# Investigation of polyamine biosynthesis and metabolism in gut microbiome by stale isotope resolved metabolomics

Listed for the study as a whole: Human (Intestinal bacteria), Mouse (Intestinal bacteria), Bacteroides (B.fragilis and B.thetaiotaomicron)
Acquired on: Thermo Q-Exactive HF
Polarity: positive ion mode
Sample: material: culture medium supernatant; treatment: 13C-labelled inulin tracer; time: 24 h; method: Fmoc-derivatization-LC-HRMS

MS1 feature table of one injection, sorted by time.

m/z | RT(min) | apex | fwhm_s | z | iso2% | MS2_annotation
374.1422 | 7.66 | 4.8e7 | 9 | - | - |
116.0343 | 7.66 | 3.6e7 | 8 | 1 | - |
178.0775 | 7.66 | 3.3e7 | 8 | - | - |
134.0447 | 7.66 | 2.4e7 | 10 | - | - | C4H8NO4+
711.2171 | 7.66 | 1.4e7 | 6 | 1 | - |
212.1066 | 7.66 | 5.8e6 | 8 | 1 | - |
194.0961 | 7.66 | 5.3e6 | 8 | 1 | - | C14H12N+
165.0696 | 7.67 | 3.1e6 | 4 | - | - |
101.0236 | 7.68 | 7.8e6 | 6 | - | - |
373.1388 | 7.68 | 2.4e8 | 9 | - | - | C19H21N2O6+
375.1447 | 7.68 | 6.4e6 | 9 | 1 | - |
256.0963 | 7.69 | 9.1e6 | 8 | - | - |
101.0600 | 7.69 | 5.0e6 | 5 | - | - |
107.0494 | 7.70 | 1.0e7 | 4 | - | - |
90.0554 | 7.74 | 8.8e6 | 2 | 1 | - | C3H8NO2+
312.1225 | 7.74 | 2.5e7 | 11 | 1 | - | C18H18NO4+
158.1538 | 7.76 | 3.2e7 | 7 | 1 | - | C9H20NO+
90.0554 | 7.76 | 1.0e7 | 2 | - | - | C3H8NO2+
378.0941 | 7.78 | 4.1e7 | 14 | 1 | - |
394.0681 | 7.78 | 4.3e6 | 15 | 1 | 7 |
90.0554 | 7.79 | 1.0e7 | 4 | - | - |
334.1045 | 7.80 | 4.0e6 | 6 | 1 | - |
78.0192 | 7.82 | 3.1e6 | 2 | - | - |
107.0494 | 7.83 | 1.2e7 | 52 | - | - |
101.0600 | 7.83 | 4.9e6 | 7 | - | - |
101.0600 | 7.86 | 4.9e6 | 5 | - | - |
99.0808 | 7.87 | 6.8e6 | 11 | - | - |
298.1434 | 7.88 | 4.1e6 | 5 | 1 | 13 | C18H20NO3+
255.1587 | 7.90 | 1.9e7 | 6 | 1 | - |
272.1852 | 7.90 | 3.9e6 | 6 | 1 | - |
320.1252 | 7.91 | 3.7e6 | 4 | 1 | 12 |
179.0853 | 7.94 | 3.3e8 | 2 | 1 | - |
101.0600 | 7.97 | 5.3e6 | 2 | - | - |
179.0853 | 7.98 | 7.1e8 | 5 | 1 | 1 |
178.0775 | 7.98 | 8.3e6 | 7 | - | - |
369.2077 | 7.99 | 1.2e7 | 6 | 1 | - |
391.1895 | 7.99 | 6.3e6 | 7 | 1 | 5 |
389.1828 | 7.99 | 5.6e6 | 6 | 1 | - |
262.0834 | 7.99 | 4.3e6 | 6 | 1 | - |
173.1194 | 7.99 | 3.2e6 | 5 | 1 | - |
367.2010 | 7.99 | 1.1e7 | 6 | 1 | - | C22H27N2O3+
180.0886 | 8.04 | 4.9e7 | 2 | - | - |
99.0808 | 8.04 | 6.4e6 | 3 | - | - |
101.0600 | 8.04 | 5.1e6 | 4 | 1 | - |
304.2994 | 8.06 | 3.3e6 | 5 | 1 | 2 | C21H38N [M]+
101.0600 | 8.07 | 5.0e6 | 2 | - | - |
130.1590 | 8.08 | 1.7e8 | 40 | - | - | C8H20N+
101.0600 | 8.10 | 4.9e6 | 1 | - | - |
101.0600 | 8.15 | 5.0e6 | 10 | - | - |
130.1590 | 8.26 | 1.8e8 | 11 | - | - | C8H20N+
226.1223 | 8.27 | 6.6e6 | 6 | 1 | - | C15H16NO+
99.0808 | 8.29 | 6.8e6 | 29 | - | - |
101.0600 | 8.31 | 4.9e6 | 2 | - | - |
101.0600 | 8.34 | 5.0e6 | 2 | - | - |
101.0600 | 8.38 | 4.8e6 | 2 | - | - |
101.0600 | 8.43 | 4.9e6 | 4 | - | - |
383.2234 | 8.46 | 1.0e7 | 5 | 1 | 7 |
381.2166 | 8.46 | 3.8e6 | 5 | 1 | - | C23H29N2O3+
101.0600 | 8.47 | 4.9e6 | 2 | - | - |
131.1622 | 8.49 | 1.8e7 | 51 | - | - |
209.0594 | 8.50 | 3.4e6 | 5 | 1 | - |
87.0445 | 8.51 | 3.2e6 | 2 | - | - |
101.0600 | 8.52 | 4.9e6 | 12 | - | - |
197.0595 | 8.52 | 1.1e7 | 5 | 1 | - |
408.0837 | 8.55 | 5.4e6 | 14 | 1 | - |
149.0636 | 8.58 | 3.5e6 | 3 | - | - |
388.1579 | 8.59 | 2.0e7 | 8 | 1 | - |
370.1280 | 8.59 | 7.4e8 | 8 | 1 | 3 | C20H20NO6+
179.0853 | 8.59 | 5.0e8 | 8 | 1 | 1 |
115.0391 | 8.59 | 4.6e8 | 8 | 1 | 1 | C5H7O3+
192.0500 | 8.59 | 1.7e8 | 8 | 1 | 1 | C6H10NO6+
148.0603 | 8.59 | 6.9e7 | 8 | - | - | C5H10NO4+
392.1097 | 8.59 | 4.9e7 | 12 | 1 | 3 |
116.0343 | 8.59 | 3.4e7 | 8 | 1 | - |
326.1382 | 8.59 | 3.1e7 | 7 | 1 | 3 | C19H20NO4+
87.0445 | 8.59 | 1.9e7 | 8 | - | - |
415.1857 | 8.59 | 1.7e7 | 14 | 1 | 4 |
178.0775 | 8.59 | 1.6e7 | 7 | - | - |
401.1702 | 8.59 | 3.4e6 | 11 | 1 | - |
739.2486 | 8.60 | 6.4e6 | 6 | 1 | 16 |
387.1544 | 8.61 | 9.2e7 | 8 | - | - | C20H23N2O6+
99.0808 | 8.63 | 6.8e6 | 5 | - | - |
107.0494 | 8.64 | 9.3e6 | 3 | 1 | - |
195.0802 | 8.72 | 4.7e6 | 5 | - | - | C14H11O+
101.0600 | 8.73 | 4.8e6 | 4 | - | - |
99.0808 | 8.77 | 6.7e6 | 128 | - | - |
101.0600 | 8.89 | 4.8e6 | 2 | - | - |
415.2109 | 8.90 | 4.4e7 | 6 | 1 | 4 |
432.2375 | 8.90 | 1.2e7 | 6 | 1 | 4 |
460.2687 | 8.90 | 4.9e6 | 7 | 1 | 5 |
119.0857 | 8.90 | 4.6e6 | 7 | 1 | - |
194.1174 | 8.91 | 9.3e6 | 7 | 1 | - |
101.0600 | 8.91 | 4.5e6 | 1 | - | - |
107.0494 | 8.96 | 1.1e7 | 125 | - | - |
326.1381 | 8.97 | 6.1e7 | 7 | - | - |
104.0709 | 8.97 | 2.8e7 | 7 | 1 | 1 |
148.0602 | 8.97 | 1.4e7 | 7 | - | - |
130.1590 | 8.97 | 2.2e8 | 43 | - | - | C8H20N+
179.0853 | 8.97 | 9.6e7 | 7 | 1 | 1 |
348.1200 | 8.98 | 1.3e7 | 7 | 1 | 4 |
371.1959 | 8.98 | 4.8e6 | 8 | 1 | 3 |
327.1415 | 8.98 | 1.2e7 | 7 | - | - |
101.0600 | 8.98 | 4.9e6 | 12 | - | - |
181.0645 | 9.03 | 4.8e6 | 8 | 1 | - |
355.1283 | 9.13 | 4.6e7 | 7 | 1 | 3 |
101.0600 | 9.16 | 4.7e6 | 6 | - | - |
130.1590 | 9.22 | 2.3e8 | 18 | - | - | C8H20N+
101.0600 | 9.24 | 4.8e6 | 2 | - | - |
101.0600 | 9.29 | 4.5e6 | 4 | - | - |
225.0906 | 9.33 | 4.3e6 | 5 | 1 | 1 |
101.0600 | 9.34 | 4.8e6 | 2 | - | - |
130.1590 | 9.37 | 2.3e8 | 5 | - | - | C8H20N+
101.0600 | 9.38 | 4.7e6 | 2 | - | - |
101.0600 | 9.43 | 4.4e6 | 2 | - | - |
130.1590 | 9.44 | 2.4e8 | 5 | 1 | - | C8H20N+
130.1590 | 9.48 | 2.4e8 | 1 | - | - |
101.0600 | 9.49 | 4.4e6 | 6 | - | - |
130.1590 | 9.54 | 2.4e8 | 5 | - | - | C8H20N+
101.0600 | 9.56 | 4.4e6 | 2 | - | - |
101.0600 | 9.60 | 4.6e6 | 2 | - | - |
130.1590 | 9.62 | 2.4e8 | 3 | - | - |
101.0600 | 9.70 | 4.4e6 | 10 | - | - |
130.1590 | 9.78 | 2.5e8 | 9 | - | - | C8H20N+
101.0600 | 9.81 | 4.1e6 | 3 | - | - |
101.0600 | 9.93 | 4.4e6 | 3 | - | - |
130.1590 | 9.94 | 2.6e8 | 4 | - | - |
130.1590 | 10.00 | 2.7e8 | 3 | - | - | C8H20N+
101.0600 | 10.03 | 3.8e6 | 3 | - | - |
130.1590 | 10.08 | 2.7e8 | 4 | - | - | C8H20N+
101.0600 | 10.09 | 4.2e6 | 2 | - | - |
101.0600 | 10.11 | 3.8e6 | 8 | - | - |
130.1590 | 10.13 | 2.7e8 | 3 | - | - | C8H20N+
130.1590 | 10.17 | 2.8e8 | 2 | - | - | C8H20N+
130.1590 | 10.20 | 2.9e8 | 5 | - | - | C8H20N+
131.1623 | 10.25 | 2.5e7 | 1 | - | - |
101.0600 | 10.25 | 3.9e6 | 3 | - | - |
130.1590 | 10.30 | 2.8e8 | 3 | - | - | C8H20N+
101.0600 | 10.41 | 3.9e6 | 1 | - | - |
101.0600 | 10.43 | 3.7e6 | 3 | - | - |
130.1590 | 10.44 | 2.9e8 | 5 | - | - | C8H20N+
101.0600 | 10.49 | 3.7e6 | 4 | - | - |
101.0600 | 10.55 | 3.3e6 | 3 | - | - |
130.1590 | 10.56 | 3.0e8 | 5 | - | - | C8H20N+
191.0853 | 10.56 | 4.2e6 | 6 | 1 | - |
130.1590 | 10.61 | 3.0e8 | 4 | - | - | C8H20N+
101.0600 | 10.64 | 3.7e6 | 5 | - | - |
130.1590 | 10.71 | 3.1e8 | 5 | - | - | C8H20N+
130.1590 | 10.80 | 3.2e8 | 2 | - | - | C8H20N+
130.1590 | 10.82 | 3.1e8 | 2 | - | - | C8H20N+
130.1590 | 10.86 | 3.2e8 | 2 | 1 | - | C8H20N+
130.1590 | 10.89 | 3.1e8 | 1 | - | - |
99.0808 | 10.91 | 3.7e6 | 3 | - | - |
130.1590 | 10.96 | 3.3e8 | 4 | - | - | C8H20N+
99.0808 | 10.98 | 3.6e6 | 6 | - | - |
130.1590 | 11.00 | 3.3e8 | 1 | - | - | C8H20N+
130.1590 | 11.06 | 3.3e8 | 4 | - | - |
130.1590 | 11.10 | 3.3e8 | 2 | - | - | C8H20N+
99.0808 | 11.12 | 3.3e6 | 4 | - | - |
107.0495 | 11.18 | 4.1e6 | 1 | - | - |
99.0808 | 11.18 | 3.2e6 | 12 | 1 | - |
149.0232 | 11.21 | 1.6e8 | 8 | 1 | 1 |
279.1587 | 11.21 | 5.7e7 | 8 | 1 | - |
205.0857 | 11.21 | 2.8e7 | 8 | 1 | 1 |
301.1405 | 11.21 | 7.6e6 | 10 | 1 | 2 |
130.1590 | 11.26 | 3.5e8 | 10 | - | - | C8H20N+
107.0494 | 11.27 | 4.3e6 | 3 | - | - |
130.1590 | 11.30 | 3.3e8 | 1 | - | - | C8H20N+
130.1590 | 11.34 | 3.5e8 | 2 | - | - | C8H20N+
130.1590 | 11.38 | 3.5e8 | 3 | - | - |
130.1590 | 11.42 | 3.6e8 | 3 | - | - | C8H20N+
107.0494 | 11.50 | 3.7e6 | 4 | - | - |
130.1590 | 11.53 | 3.4e8 | 3 | - | - |
107.0495 | 11.53 | 3.5e6 | 1 | - | - |
107.0494 | 11.59 | 3.1e6 | 5 | - | - |
131.1623 | 11.62 | 3.0e7 | 2 | - | - |
130.1590 | 11.67 | 3.7e8 | 2 | - | - | C8H20N+
130.1590 | 11.70 | 3.8e8 | 2 | - | - |
130.1590 | 11.73 | 3.9e8 | 3 | - | - | C8H20N+
130.1590 | 11.83 | 3.6e8 | 2 | - | - | C8H20N+
130.1590 | 11.86 | 3.9e8 | 7 | - | - | C8H20N+
130.1622 | 11.93 | 5.0e6 | 3 | - | - |
130.1591 | 12.00 | 4.1e8 | 3 | - | - | C8H20N+
131.1623 | 12.03 | 3.2e7 | 2 | - | - |
130.1590 | 12.07 | 3.9e8 | 6 | - | - |
130.1590 | 12.11 | 3.9e8 | 2 | - | - |
130.1591 | 12.15 | 3.8e8 | 3 | - | - |
130.1591 | 12.19 | 4.2e8 | 3 | - | - | C8H20N+
130.1590 | 12.23 | 3.8e8 | 2 | - | - | C8H20N+
130.1590 | 12.32 | 4.0e8 | 3 | - | - |
130.1590 | 12.35 | 4.4e8 | 3 | 1 | - | C8H20N+
130.1590 | 12.46 | 4.0e8 | 1 | 1 | - | C8H20N+
130.1546 | 12.51 | 3.9e6 | 16 | - | - |
130.1631 | 12.52 | 9.7e6 | 1 | - | - |
130.1590 | 12.56 | 4.2e8 | 3 | 1 | - |
102.1280 | 12.56 | 3.3e6 | 8 | - | - |
131.1624 | 12.62 | 3.3e7 | 1 | - | - |
130.1590 | 12.65 | 4.3e8 | 2 | - | - | C8H20N+
130.1630 | 12.70 | 1.1e7 | 1 | - | - |
130.1638 | 12.72 | 6.3e6 | 6 | - | - |
130.1647 | 12.72 | 3.8e6 | 1 | - | - |
131.1624 | 12.75 | 3.5e7 | 1 | - | - |
130.1590 | 12.77 | 4.2e8 | 5 | - | - |
130.1553 | 12.79 | 9.7e6 | 2 | 1 | - |
131.1623 | 12.81 | 3.5e7 | 2 | - | - |
130.1590 | 12.85 | 4.2e8 | 5 | - | - | C8H20N+
102.1280 | 12.85 | 3.1e6 | 5 | - | - |
131.1624 | 12.88 | 3.4e7 | 1 | - | - |
130.1552 | 12.88 | 7.9e6 | 1 | - | - |
102.1280 | 12.95 | 3.2e6 | 6 | - | - |
130.1590 | 12.96 | 4.2e8 | 6 | - | - | C8H20N+
130.1590 | 13.02 | 4.0e8 | 3 | - | - | C8H20N+
130.1590 | 13.11 | 4.0e8 | 2 | 1 | - |
102.1280 | 13.12 | 3.3e6 | 8 | - | - |
130.1590 | 13.20 | 4.4e8 | 2 | 1 | - |
102.1280 | 13.25 | 3.3e6 | 3 | - | - |
130.1543 | 13.28 | 3.3e6 | 4 | - | - |
102.1280 | 13.34 | 3.1e6 | 5 | - | - |
130.1591 | 13.37 | 4.2e8 | 5 | - | - | C8H20N+
130.1591 | 13.39 | 4.3e8 | 1 | - | - | C8H20N+
130.1590 | 13.42 | 4.2e8 | 6 | - | - |
131.1624 | 13.44 | 3.6e7 | 2 | - | - |
130.1590 | 13.54 | 4.3e8 | 3 | - | - |
102.1280 | 13.56 | 3.5e6 | 8 | - | - |
130.1590 | 13.64 | 4.0e8 | 2 | - | - | C8H20N+
130.1620 | 13.67 | 1.2e7 | 1 | - | - |
130.1632 | 13.67 | 9.9e6 | 1 | - | - |
130.1647 | 13.67 | 3.8e6 | 2 | - | - |
130.1543 | 13.68 | 3.4e6 | 10 | - | - |
130.1542 | 13.70 | 3.7e6 | 7 | - | - |
102.1280 | 13.71 | 3.4e6 | 7 | - | - |
130.1590 | 13.78 | 4.4e8 | 2 | - | - | C8H20N+
131.1624 | 13.80 | 3.5e7 | 1 | - | - |
130.1590 | 13.81 | 4.2e8 | 2 | - | - | C8H20N+
102.1280 | 13.83 | 3.3e6 | 4 | - | - |
130.1590 | 13.84 | 4.3e8 | 5 | - | - | C8H20N+
130.1545 | 13.91 | 3.1e6 | 8 | - | - |
130.1543 | 13.93 | 4.1e6 | 5 | - | - |
130.1590 | 13.97 | 4.4e8 | 3 | - | - | C8H20N+
102.1280 | 13.99 | 3.2e6 | 4 | - | - |
130.1550 | 14.02 | 4.4e6 | 5 | - | - |
130.1540 | 14.04 | 3.3e6 | 19 | - | - |
130.1590 | 14.11 | 4.2e8 | 3 | - | - | C8H20N+
130.1590 | 14.16 | 4.4e8 | 2 | 1 | - | C8H20N+
102.1280 | 14.17 | 3.6e6 | 3 | - | - |
130.1590 | 14.18 | 4.4e8 | 2 | - | - | C8H20N+
102.1280 | 14.22 | 3.2e6 | 3 | - | - |
130.1590 | 14.22 | 4.2e8 | 5 | - | - |
130.1591 | 14.32 | 4.1e8 | 2 | - | - | C8H20N+
130.1590 | 14.33 | 4.3e8 | 4 | - | - | C8H20N+
102.1280 | 14.37 | 3.3e6 | 5 | - | - |
130.1591 | 14.41 | 4.1e8 | 1 | - | - |
130.1590 | 14.44 | 4.8e8 | 4 | - | - |
102.1280 | 14.44 | 4.0e6 | 3 | - | - |
130.1545 | 14.51 | 3.5e6 | 14 | - | - |
130.1590 | 14.54 | 4.6e8 | 5 | - | - | C8H20N+
88.1126 | 14.54 | 3.1e6 | 11 | - | - |
130.1539 | 14.60 | 3.4e6 | 6 | - | - |
130.1590 | 14.63 | 4.2e8 | 3 | - | - | C8H20N+
130.1590 | 14.69 | 4.1e8 | 3 | - | - |
102.1280 | 14.75 | 3.5e6 | 2 | - | - |
130.1591 | 14.79 | 4.7e8 | 2 | - | - | C8H20N+
102.1280 | 14.81 | 3.5e6 | 2 | - | - |
88.1126 | 14.84 | 3.1e6 | 2 | - | - |
385.3459 | 14.87 | 6.4e6 | 33 | - | - |
102.1281 | 14.90 | 3.7e6 | 2 | - | - |
130.1540 | 14.90 | 3.7e6 | 10 | - | - |
102.1280 | 14.91 | 3.1e6 | 1 | - | - |
102.1280 | 14.94 | 3.3e6 | 2 | - | - |
130.1590 | 15.00 | 4.6e8 | 5 | - | - | C8H20N+
88.1125 | 15.00 | 3.3e6 | 3 | - | - |
102.1281 | 15.01 | 3.3e6 | 3 | - | - |
102.1280 | 15.04 | 3.8e6 | 6 | - | - |
130.1590 | 15.06 | 4.8e8 | 4 | - | - | C8H20N+
130.1590 | 15.13 | 4.6e8 | 2 | - | - |
130.1591 | 15.16 | 4.6e8 | 2 | - | - |
102.1281 | 15.17 | 3.6e6 | 2 | - | - |
102.1280 | 15.19 | 3.4e6 | 2 | - | - |
130.1590 | 15.28 | 4.7e8 | 3 | - | - | C8H20N+
102.1280 | 15.28 | 4.0e6 | 1 | - | - |
88.1126 | 15.28 | 3.4e6 | 3 | - | - |
130.1590 | 15.31 | 4.3e8 | 2 | - | - |
102.1280 | 15.34 | 3.7e6 | 8 | - | - |
102.1280 | 15.42 | 3.6e6 | 2 | - | - |
130.1590 | 15.43 | 4.1e8 | 2 | - | - |
130.1590 | 15.52 | 4.0e8 | 2 | - | - |
130.1590 | 15.57 | 4.5e8 | 3 | - | - | C8H20N+
102.1280 | 15.57 | 3.5e6 | 10 | - | - |
130.1590 | 15.61 | 4.6e8 | 2 | - | - | C8H20N+
88.1125 | 15.61 | 3.3e6 | 3 | - | - |
102.1280 | 15.65 | 3.6e6 | 3 | - | - |
130.1590 | 15.67 | 4.3e8 | 3 | - | - | C8H20N+
102.1280 | 15.71 | 3.7e6 | 6 | - | - |
130.1542 | 15.71 | 3.6e6 | 8 | - | - |
130.1590 | 15.77 | 4.5e8 | 2 | - | - | C8H20N+
130.1543 | 15.80 | 3.8e6 | 9 | - | - |
102.1280 | 15.85 | 3.6e6 | 3 | - | - |
88.1126 | 15.85 | 3.3e6 | 6 | - | - |
131.1624 | 15.87 | 3.5e7 | 1 | - | - |
130.1546 | 15.89 | 3.5e6 | 8 | - | - |
102.1280 | 15.93 | 3.5e6 | 6 | - | - |
130.1591 | 15.95 | 4.5e8 | 7 | - | - | C8H20N+
130.1543 | 15.98 | 3.6e6 | 10 | - | - |
88.1125 | 16.00 | 3.1e6 | 7 | - | - |
130.1590 | 16.11 | 5.0e8 | 1 | - | - | C8H20N+
88.1125 | 16.11 | 3.2e6 | 5 | - | - |
130.1590 | 16.13 | 4.1e8 | 1 | - | - | C8H20N+
102.1280 | 16.15 | 3.9e6 | 7 | - | - |
88.1125 | 16.17 | 3.1e6 | 7 | - | - |
130.1590 | 16.19 | 4.5e8 | 3 | - | - |
102.1280 | 16.21 | 3.7e6 | 1 | - | - |
130.1546 | 16.25 | 3.5e6 | 16 | - | - |
130.1630 | 16.25 | 9.6e6 | 1 | - | - |
130.1549 | 16.25 | 4.1e6 | 7 | - | - |
131.1622 | 16.28 | 4.3e7 | 30 | - | - |
102.1280 | 16.28 | 4.3e6 | 9 | - | - |
88.1125 | 16.28 | 3.3e6 | 2 | - | - |
130.1590 | 16.32 | 4.2e8 | 1 | - | - |
88.1125 | 16.34 | 3.1e6 | 6 | - | - |
130.1542 | 16.37 | 3.4e6 | 6 | - | - |
131.1623 | 16.37 | 3.8e7 | 1 | - | - |
88.1125 | 16.41 | 3.1e6 | 3 | - | - |
130.1590 | 16.43 | 4.3e8 | 1 | - | - | C8H20N+
99.5126 | 16.43 | 9.7e6 | 3 | - | - |
130.1590 | 16.45 | 4.2e8 | 3 | - | - | C8H20N+
99.5126 | 16.45 | 1.3e7 | 1 | - | - |
111.0204 | 16.45 | 5.8e6 | 2 | - | - |
102.1280 | 16.47 | 4.5e6 | 19 | - | - |
99.0808 | 16.47 | 3.7e6 | 2 | 1 | - |
88.1126 | 16.47 | 3.1e6 | 4 | - | - |
108.5177 | 16.51 | 5.8e6 | 7 | - | - |
139.9877 | 16.51 | 4.1e6 | 11 | - | - |
130.1590 | 16.52 | 4.1e8 | 2 | - | - |
108.5178 | 16.52 | 6.1e6 | 3 | - | - |
99.5126 | 16.53 | 2.1e7 | 5 | - | - |
100.5103 | 16.53 | 9.1e6 | 12 | - | - |
111.0204 | 16.53 | 6.7e6 | 2 | - | - |
115.9642 | 16.53 | 1.1e7 | 11 | 1 | 40 |
101.0600 | 16.53 | 3.4e6 | 9 | - | - |
100.0135 | 16.55 | 3.5e6 | 3 | - | - |
88.1125 | 16.55 | 3.1e6 | 4 | - | - |
100.0115 | 16.56 | 3.8e6 | 6 | - | - |
111.0204 | 16.59 | 4.7e6 | 3 | - | - |
130.1590 | 16.60 | 3.7e8 | 2 | - | - | C8H20N+
108.5178 | 16.62 | 3.8e6 | 2 | 1 | - |
100.5103 | 16.65 | 3.1e6 | 4 | - | - |
101.0600 | 16.66 | 4.4e6 | 8 | - | - |
115.9643 | 16.68 | 3.3e6 | 4 | - | - |
101.0601 | 16.69 | 4.8e6 | 3 | - | - |
130.1590 | 16.71 | 3.4e8 | 3 | - | - | C8H20N+
102.1281 | 16.71 | 4.3e6 | 7 | - | - |
171.1490 | 16.71 | 3.2e6 | 29 | - | - | C9H19N2O+
279.1588 | 16.72 | 3.6e6 | 213 | - | - | Dibutyl phthalate, C16H22O4 [M+H]+
149.0232 | 16.73 | 1.1e7 | 19 | - | - |
130.1591 | 16.76 | 3.3e8 | 1 | - | - | C8H20N+
158.0027 | 16.77 | 3.1e6 | 5 | - | - |
107.0494 | 16.78 | 1.1e7 | 17 | - | - |
102.1281 | 16.81 | 4.2e6 | 12 | - | - |
101.0601 | 16.92 | 5.2e6 | 14 | - | - |
104.0498 | 16.92 | 3.6e6 | 2 | 1 | - |
149.0232 | 16.95 | 1.1e7 | 15 | - | - |
130.1591 | 16.97 | 2.9e8 | 3 | - | - | C8H20N+
158.0028 | 17.04 | 6.2e6 | 16 | - | - |
131.1623 | 17.05 | 2.1e7 | 2 | - | - |
107.0494 | 17.05 | 1.2e7 | 44 | - | - |
101.0600 | 17.09 | 5.2e6 | 4 | - | - |
149.0232 | 17.10 | 1.1e7 | 7 | - | - |
130.1590 | 17.14 | 2.2e8 | 8 | - | - | C8H20N+
101.0600 | 17.14 | 4.6e6 | 2 | - | - |
101.0600 | 17.16 | 4.6e6 | 3 | - | - |
149.0232 | 17.29 | 1.1e7 | 171 | - | - |
101.0600 | 17.29 | 5.1e6 | 7 | - | - |
104.0498 | 17.31 | 3.7e6 | 8 | - | - |
101.0600 | 17.36 | 4.9e6 | 2 | - | - |
104.0497 | 17.39 | 4.2e6 | 5 | - | - |
104.0498 | 17.45 | 4.1e6 | 3 | - | - |
104.0498 | 17.48 | 3.8e6 | 2 | - | - |
128.9509 | 17.53 | 3.1e6 | 4 | - | - |
104.0498 | 17.55 | 4.3e6 | 3 | - | - |
113.9639 | 17.56 | 8.9e6 | 49 | 1 | - |
101.0601 | 17.56 | 5.3e6 | 7 | - | - |
104.0498 | 17.58 | 3.6e6 | 1 | - | - |
141.9585 | 17.60 | 3.2e6 | 5 | - | - |
98.5124 | 17.63 | 7.3e6 | 43 | - | - |
104.0498 | 17.64 | 3.9e6 | 4 | - | - |
107.0494 | 17.65 | 1.2e7 | 11 | - | - |
101.0600 | 17.68 | 5.3e6 | 10 | - | - |
104.0498 | 17.68 | 4.5e6 | 2 | - | - |
141.9585 | 17.74 | 3.1e6 | 4 | - | - |
107.0494 | 17.76 | 1.1e7 | 3 | - | - |
104.0498 | 17.76 | 4.1e6 | 4 | - | - |
128.9509 | 17.76 | 3.3e6 | 75 | - | - |
107.0494 | 17.81 | 1.2e7 | 4 | - | - |
158.9612 | 17.81 | 3.1e6 | 102 | - | - |
101.0600 | 17.82 | 5.3e6 | 2 | - | - |
104.0498 | 17.82 | 5.1e6 | 3 | - | - |
101.0601 | 17.87 | 5.3e6 | 2 | - | - |
107.0494 | 17.89 | 1.2e7 | 19 | - | - |
99.0808 | 17.89 | 6.8e6 | 129 | - | - |
104.0498 | 17.99 | 4.8e6 | 8 | - | - |
101.0600 | 18.02 | 5.3e6 | 31 | - | - |
